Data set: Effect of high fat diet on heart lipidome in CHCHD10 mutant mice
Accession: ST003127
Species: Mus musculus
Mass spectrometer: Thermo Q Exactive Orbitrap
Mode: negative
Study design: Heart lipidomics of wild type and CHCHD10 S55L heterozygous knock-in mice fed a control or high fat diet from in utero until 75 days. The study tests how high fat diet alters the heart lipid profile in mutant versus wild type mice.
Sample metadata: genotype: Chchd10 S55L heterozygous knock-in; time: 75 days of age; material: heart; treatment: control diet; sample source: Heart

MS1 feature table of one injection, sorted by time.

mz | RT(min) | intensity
231.932 | 20.28 | 3.8e5
816.613 | 20.28 | 2.8e5
868.609 | 20.28 | 1.9e5
869.682 | 20.28 | 1.9e5
858.678 | 20.28 | 1.4e5
875.612 | 20.28 | 1.2e5
979.696 | 20.28 | 9.1e4
933.038 | 20.28 | 8.8e4
982.600 | 20.28 | 7.8e4
1294.706 | 20.28 | 6.1e4
573.495 | 20.28 | 6.0e4
736.567 | 20.28 | 5.4e4
918.586 | 20.28 | 5.3e4
833.574 | 20.28 | 5.2e4
947.604 | 20.28 | 5.2e4
1021.612 | 20.28 | 4.6e4
834.637 | 20.30 | 3.7e5
807.617 | 20.30 | 2.6e5
852.657 | 20.30 | 2.4e5
953.622 | 20.30 | 2.3e5
757.619 | 20.30 | 2.2e5
265.148 | 20.30 | 1.5e5
633.886 | 20.30 | 1.4e5
1277.721 | 20.30 | 1.3e5
635.882 | 20.30 | 1.3e5
632.886 | 20.30 | 1.2e5
636.880 | 20.30 | 1.2e5
902.625 | 20.30 | 1.2e5
842.631 | 20.30 | 9.4e4
896.579 | 20.30 | 8.4e4
1225.706 | 20.30 | 8.2e4
593.372 | 20.30 | 7.0e4
298.157 | 20.30 | 6.1e4
962.566 | 20.30 | 5.7e4
992.704 | 20.30 | 5.3e4
248.922 | 20.30 | 5.3e4
570.903 | 20.30 | 4.8e4
825.580 | 20.30 | 4.7e4
838.560 | 20.32 | 5.0e5
602.892 | 20.32 | 1.7e5
855.548 | 20.32 | 1.5e5
1238.770 | 20.32 | 1.3e5
600.897 | 20.32 | 8.1e4
601.895 | 20.32 | 6.5e4
970.608 | 20.32 | 5.1e4
716.558 | 20.32 | 4.4e4
906.549 | 20.34 | 9.4e4
624.533 | 20.34 | 7.1e4
808.588 | 20.36 | 2.8e5
826.643 | 20.36 | 2.4e5
1235.748 | 20.36 | 1.8e5
1551.230 | 20.36 | 7.4e4
1550.150 | 20.36 | 6.6e4
1574.154 | 20.36 | 6.3e4
993.206 | 20.36 | 5.6e4
232.932 | 20.36 | 5.0e4
894.663 | 20.38 | 1.5e5
1277.847 | 20.38 | 8.8e4
886.551 | 20.38 | 5.7e4
960.671 | 20.38 | 5.2e4
1566.182 | 20.38 | 5.0e4
1548.132 | 20.38 | 4.6e4
887.555 | 20.40 | 2.7e5
841.573 | 20.40 | 2.0e5
836.540 | 20.40 | 1.9e5
783.635 | 20.40 | 1.8e5
740.562 | 20.40 | 1.4e5
1577.239 | 20.40 | 1.1e5
860.601 | 20.40 | 1.1e5
1582.158 | 20.40 | 9.8e4
783.580 | 20.40 | 6.2e4
930.528 | 20.40 | 5.5e4
1175.753 | 20.40 | 5.2e4
863.555 | 20.42 | 4.3e5
914.552 | 20.42 | 2.7e5
938.552 | 20.42 | 1.7e5
809.596 | 20.42 | 1.2e5
862.537 | 20.42 | 1.2e5
1558.159 | 20.42 | 9.8e4
931.542 | 20.42 | 9.5e4
927.620 | 20.42 | 7.7e4
982.540 | 20.42 | 7.7e4
955.543 | 20.42 | 7.6e4
908.532 | 20.42 | 7.1e4
810.610 | 20.42 | 6.7e4
904.524 | 20.42 | 5.6e4
1006.539 | 20.42 | 5.1e4
973.617 | 20.42 | 5.0e4
614.520 | 20.42 | 4.4e4
872.641 | 20.44 | 3.4e5
979.637 | 20.44 | 1.7e5
1344.119 | 20.44 | 7.8e4
1047.624 | 20.44 | 5.2e4
868.645 | 20.46 | 2.7e5
819.633 | 20.46 | 1.8e5
564.535 | 20.48 | 3.8e5
724.520 | 20.48 | 2.1e5
751.622 | 20.48 | 1.1e5
934.657 | 20.48 | 9.7e4
774.582 | 20.48 | 8.1e4
